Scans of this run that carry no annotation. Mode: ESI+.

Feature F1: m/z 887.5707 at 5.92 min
M 5-25%: [341.3049, 887.5624]
S 25-60%: [184.0735]
Vs >60%: [627.5351, 830.5696]

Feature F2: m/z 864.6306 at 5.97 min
M 5-25%: [184.0729, 864.6223]
Vs >60%: [806.5693]

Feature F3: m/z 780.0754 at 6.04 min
W <5%: [146.9816, 574.4916, 595.4733, 778.0542, 778.5388]
M 5-25%: [596.4750, 597.4790, 720.4676, 721.4722]
S 25-60%: [744.5556]
Vs >60%: [184.0738]

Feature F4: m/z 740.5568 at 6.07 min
M 5-25%: [729.5897]
S 25-60%: [184.0735]
Vs >60%: [599.5044, 740.5479]

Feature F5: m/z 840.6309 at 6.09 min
W <5%: [641.5096, 657.4857, 781.4822]
M 5-25%: [184.0726, 824.5773]
Vs >60%: [782.5704]

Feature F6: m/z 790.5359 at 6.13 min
W <5%: [757.5621]
M 5-25%: [404.3884]
S 25-60%: [184.0733, 369.3516, 732.5533]
Vs >60%: [756.5533]

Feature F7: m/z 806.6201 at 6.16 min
W <5%: [86.0975, 478.3271, 550.3278, 568.3356, 623.5008]
M 5-25%: [124.9996, 184.8583, 184.9586, 185.0643, 185.1667, 496.3384]
S 25-60%: [803.9859]
Vs >60%: [184.0726]

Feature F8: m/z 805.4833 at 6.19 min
W <5%: [622.4866, 746.4816]
M 5-25%: [698.5000, 782.5691]
S 25-60%: [681.4718]
Vs >60%: [184.0733]

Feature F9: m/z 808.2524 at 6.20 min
W <5%: [124.9998, 806.5693]
M 5-25%: [186.0779, 805.9858]
S 25-60%: [185.0762]
Vs >60%: [184.0735]

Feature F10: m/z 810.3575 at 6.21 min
W <5%: [187.0811, 808.5787]
M 5-25%: [186.0778]
S 25-60%: [185.0766]
Vs >60%: [184.0734]

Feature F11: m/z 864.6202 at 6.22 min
M 5-25%: [184.0730, 809.5831, 864.6205]
Vs >60%: [806.5703, 810.5867]

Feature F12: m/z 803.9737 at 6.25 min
W <5%: [125.0002, 146.9812, 185.0768, 599.5023, 699.5844, 759.5727]
M 5-25%: [717.5895, 758.5683, 784.5778]
S 25-60%: [621.4842, 745.4781, 782.5695, 783.5743]
Vs >60%: [184.0735]

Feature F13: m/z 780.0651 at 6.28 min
W <5%: [575.5035, 761.5767]
M 5-25%: [185.0759, 597.4845, 721.4772]
S 25-60%: [184.0729, 579.5334, 760.5740, 764.5293]
Vs >60%: [623.5026, 758.5696, 759.5733]

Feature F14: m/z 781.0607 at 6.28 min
W <5%: [186.0780, 579.5406, 762.5881, 764.5423]
M 5-25%: [146.9815, 185.0752, 575.5085, 576.5049, 598.4883, 621.4869, 722.4805, 761.5796]
S 25-60%: [597.4858]
Vs >60%: [184.0730, 721.4803, 758.5695, 759.5718, 760.5768]

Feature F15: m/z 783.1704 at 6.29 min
W <5%: [86.0976, 184.9607, 496.3396, 780.0583]
M 5-25%: [125.0001, 185.0758, 781.0665]
Vs >60%: [184.0734]

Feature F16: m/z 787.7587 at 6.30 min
W <5%: [758.5743, 782.5752, 784.5737]
M 5-25%: [185.0762, 186.0781]
S 25-60%: [184.0732]
Vs >60%: [785.5796]

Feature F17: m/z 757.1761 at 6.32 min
W <5%: [185.0759]
Vs >60%: [184.0728]

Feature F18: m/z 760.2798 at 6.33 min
W <5%: [86.0975, 125.0000]
M 5-25%: [186.0781, 758.1416]
S 25-60%: [185.0765]
Vs >60%: [184.0736]

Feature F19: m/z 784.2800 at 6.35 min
W <5%: [124.9999, 761.5796]
M 5-25%: [185.0767, 186.0780, 782.0655]
Vs >60%: [184.0739]

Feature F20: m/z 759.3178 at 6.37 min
W <5%: [86.0976, 184.8510, 184.8646, 496.3394, 497.3426]
M 5-25%: [124.9999, 184.9600, 757.1440]
S 25-60%: [185.0755]
Vs >60%: [184.0733]

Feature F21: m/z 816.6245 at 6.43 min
W <5%: [675.5356, 809.5868]
S 25-60%: [184.0733, 808.5859, 816.6172]
Vs >60%: [758.5703]

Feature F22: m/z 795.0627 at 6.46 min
W <5%: [605.5488, 606.5541, 758.5698, 759.5743, 780.5505, 781.5554, 785.5876, 786.5913]
M 5-25%: [184.0735, 778.5581, 784.5859]
S 25-60%: [782.5682]
Vs >60%: [579.5349]

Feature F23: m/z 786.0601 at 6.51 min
W <5%: [125.0000, 186.0777, 783.0691]
M 5-25%: [185.0766]
Vs >60%: [184.0737]

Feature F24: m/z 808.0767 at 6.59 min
W <5%: [86.0977, 184.8513, 184.8641, 185.1671, 496.3396, 552.3433, 625.5171]
M 5-25%: [125.0000, 184.9606, 185.0684, 805.9970]
Vs >60%: [184.0733]

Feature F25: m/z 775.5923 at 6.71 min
W <5%: [185.0760, 186.0777, 390.2767, 391.2801, 509.2867, 698.4838, 757.5528, 758.5699, 760.5842, 761.5871, 768.5916, 772.5851, 773.5876]
M 5-25%: [184.0729, 385.2735, 386.2771, 634.5270, 757.6193]
Vs >60%: [775.5870]

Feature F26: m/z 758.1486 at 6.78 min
Vs >60%: [184.0734, 744.5911]

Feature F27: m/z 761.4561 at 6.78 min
W <5%: [86.0977, 184.8510, 184.8646, 496.3401, 497.3433, 758.5695]
M 5-25%: [125.0001, 184.9602, 759.1524]
S 25-60%: [185.0754]
Vs >60%: [184.0733]

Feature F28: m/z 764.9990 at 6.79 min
W <5%: [124.9995, 187.0798, 579.5311, 580.5400]
M 5-25%: [186.0776]
S 25-60%: [185.0764]
Vs >60%: [184.0734, 762.5906]

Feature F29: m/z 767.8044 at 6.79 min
W <5%: [187.0816, 580.5353, 625.5191, 758.5689, 760.5907]
M 5-25%: [185.0763, 186.0786, 579.5320, 627.5300, 762.5909, 765.5976]
S 25-60%: [626.5222]
Vs >60%: [184.0728, 764.5963]

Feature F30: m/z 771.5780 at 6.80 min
W <5%: [504.3434, 577.5187, 627.5377, 724.4990, 762.5923, 763.5942]
M 5-25%: [185.0764, 599.5023, 626.5235, 723.4921, 761.5870, 764.6008, 767.5770]
Vs >60%: [184.0732, 760.5849, 768.5897]

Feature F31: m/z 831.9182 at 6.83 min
W <5%: [185.0758, 627.5298, 786.6171]
M 5-25%: [649.5165, 773.5103, 812.6075]
Vs >60%: [184.0727, 810.5992, 811.6024]

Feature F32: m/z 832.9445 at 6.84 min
W <5%: [185.0756]
M 5-25%: [146.9815, 627.5364, 650.5220, 774.5120, 812.6046, 813.6087]
S 25-60%: [184.0730, 810.6017, 811.6022]
Vs >60%: [649.5161, 773.5083]

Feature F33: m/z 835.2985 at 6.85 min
W <5%: [124.9998]
M 5-25%: [185.0762, 832.9252]
Vs >60%: [184.0735]

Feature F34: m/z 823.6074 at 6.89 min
W <5%: [125.0002, 184.9610, 185.0770, 506.3612, 524.3708, 526.3314, 627.5331]
Vs >60%: [184.0736, 810.6002, 823.6053]

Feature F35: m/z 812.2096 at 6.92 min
W <5%: [124.9996, 809.0026]
M 5-25%: [186.0775, 810.0045]
S 25-60%: [185.0760]
Vs >60%: [184.0731]

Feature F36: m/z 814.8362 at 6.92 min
W <5%: [124.9996, 187.0803, 812.0004]
M 5-25%: [811.6044]
S 25-60%: [185.0761, 186.0776, 812.6066]
Vs >60%: [184.0731]

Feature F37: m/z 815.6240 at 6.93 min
W <5%: [124.9984, 187.0803, 786.5982, 810.5963, 811.6019, 812.0143, 812.6106, 813.6060]
M 5-25%: [184.0728, 185.0759, 186.0778]
Vs >60%: [815.6172]

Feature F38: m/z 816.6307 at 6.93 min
W <5%: [188.0817, 633.5460, 811.6202, 813.0053]
M 5-25%: [185.0770, 186.0770, 187.0815, 786.6115, 787.6113, 788.6068, 810.5997, 811.5927]
S 25-60%: [184.0728]
Vs >60%: [814.6157, 816.6198]

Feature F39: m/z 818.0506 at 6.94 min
M 5-25%: [503.3277, 503.3448, 507.3630, 527.3249, 604.5383, 627.5327, 760.5917, 786.6029, 787.5893, 787.6229, 808.5830, 811.6093, 812.6187, 815.6700]
S 25-60%: [184.0730, 502.3326, 506.3603, 526.3284, 677.5550, 810.5933, 814.6115]
Vs >60%: [815.6162]

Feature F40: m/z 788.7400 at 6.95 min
M 5-25%: [124.9999, 186.0779, 786.0836]
S 25-60%: [185.0763]
Vs >60%: [184.0735]

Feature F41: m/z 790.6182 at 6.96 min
W <5%: [187.0806, 788.0817]
M 5-25%: [184.0730, 185.0763, 186.0775]
Vs >60%: [790.6151]

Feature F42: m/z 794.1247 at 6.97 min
W <5%: [185.0758, 186.0784, 652.5392, 760.5851, 786.6040, 789.6115]
M 5-25%: [653.5432]
S 25-60%: [184.0726]
Vs >60%: [790.6115]

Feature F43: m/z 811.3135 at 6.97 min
W <5%: [86.0975, 184.9610]
M 5-25%: [125.0000, 185.0760, 809.0049]
Vs >60%: [184.0734]

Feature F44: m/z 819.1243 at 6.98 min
W <5%: [124.9997, 786.5977]
M 5-25%: [185.0754]
Vs >60%: [184.0731, 810.6006, 811.6022]

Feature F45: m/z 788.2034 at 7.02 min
W <5%: [124.9999, 785.0773, 786.0790]
M 5-25%: [186.0777]
S 25-60%: [185.0762]
Vs >60%: [184.0734]

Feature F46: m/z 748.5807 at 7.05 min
W <5%: [385.2759, 605.5428, 606.5480, 694.5378]
M 5-25%: [184.0729, 607.5475]
S 25-60%: [579.5331]
Vs >60%: [748.5851]

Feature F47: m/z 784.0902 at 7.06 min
W <5%: [124.9995, 607.5463, 782.0807, 782.5659]
M 5-25%: [185.0766]
S 25-60%: [748.5832]
Vs >60%: [184.0730]

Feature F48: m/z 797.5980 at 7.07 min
W <5%: [185.0763, 502.3289, 603.5315, 628.5371]
M 5-25%: [625.5168, 749.5074, 783.5712, 787.6041]
S 25-60%: [784.5813]
Vs >60%: [184.0729, 786.5999]

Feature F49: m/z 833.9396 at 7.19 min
W <5%: [629.5537]
M 5-25%: [650.5189, 651.5297, 774.5129, 775.5257, 814.6242]
S 25-60%: [812.6133, 813.6180]
Vs >60%: [184.0730, 800.6148]

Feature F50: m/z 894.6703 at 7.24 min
M 5-25%: [185.0759, 894.6699]
S 25-60%: [184.0734, 838.6260]
Vs >60%: [836.6192]

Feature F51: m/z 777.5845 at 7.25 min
W <5%: [294.3151, 295.3197, 307.3010, 308.3045, 508.2836, 635.5395, 637.5596, 775.0788]
M 5-25%: [509.2859, 759.5518]
S 25-60%: [184.0738, 392.2931, 393.2967, 636.5440, 762.6014]
Vs >60%: [385.2748, 386.2786]

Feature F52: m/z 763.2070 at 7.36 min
W <5%: [125.0001, 760.5847, 761.1539]
M 5-25%: [185.0767]
Vs >60%: [184.0740]

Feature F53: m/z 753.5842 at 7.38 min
W <5%: [203.1802, 269.2260, 295.3200, 308.3026, 330.2797, 466.3294, 467.3336, 734.5519, 735.5532]
M 5-25%: [294.3149, 307.3003, 484.2832, 485.2873, 611.5404, 613.5563]
S 25-60%: [362.2786, 393.2965, 612.5422]
Vs >60%: [361.2747, 392.2928]

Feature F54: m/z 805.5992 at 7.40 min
M 5-25%: [655.5659, 664.5763]
S 25-60%: [184.0735]
Vs >60%: [796.6212]

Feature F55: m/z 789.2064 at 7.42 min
W <5%: [86.0979, 184.9612, 524.3712, 613.5579, 786.0938]
M 5-25%: [125.0002, 185.0761, 787.0946]
Vs >60%: [184.0737]

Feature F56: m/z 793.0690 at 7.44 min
W <5%: [790.6148, 790.6374]
M 5-25%: [187.0810]
S 25-60%: [185.0765, 186.0785]
Vs >60%: [184.0735]

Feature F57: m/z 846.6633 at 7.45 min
M 5-25%: [184.0737, 826.6331, 846.6696]
Vs >60%: [788.6193]

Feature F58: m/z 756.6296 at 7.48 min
W <5%: [236.2380, 282.2797, 560.5829, 594.5862]
M 5-25%: [184.0736, 264.2695, 558.5629, 613.5594, 614.5605, 746.5778]
S 25-60%: [576.5736, 605.5522]
Vs >60%: [615.5683, 738.6277]

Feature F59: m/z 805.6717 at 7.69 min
W <5%: [143.1176, 143.1549, 386.2802, 759.5336, 776.6220]
M 5-25%: [184.0738, 622.6148, 640.6270, 802.5713]
Vs >60%: [802.6347]

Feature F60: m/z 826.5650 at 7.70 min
W <5%: [185.0764, 639.5873, 767.5076, 783.5340, 802.6356, 805.5645]
M 5-25%: [184.0734, 763.5861, 826.5754]
Vs >60%: [822.6426]

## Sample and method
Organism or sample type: Mus musculus
Sample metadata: material: plasma; time: 10 months; treatment: maternal Mediterranean high-fat diet, no BPA
Study: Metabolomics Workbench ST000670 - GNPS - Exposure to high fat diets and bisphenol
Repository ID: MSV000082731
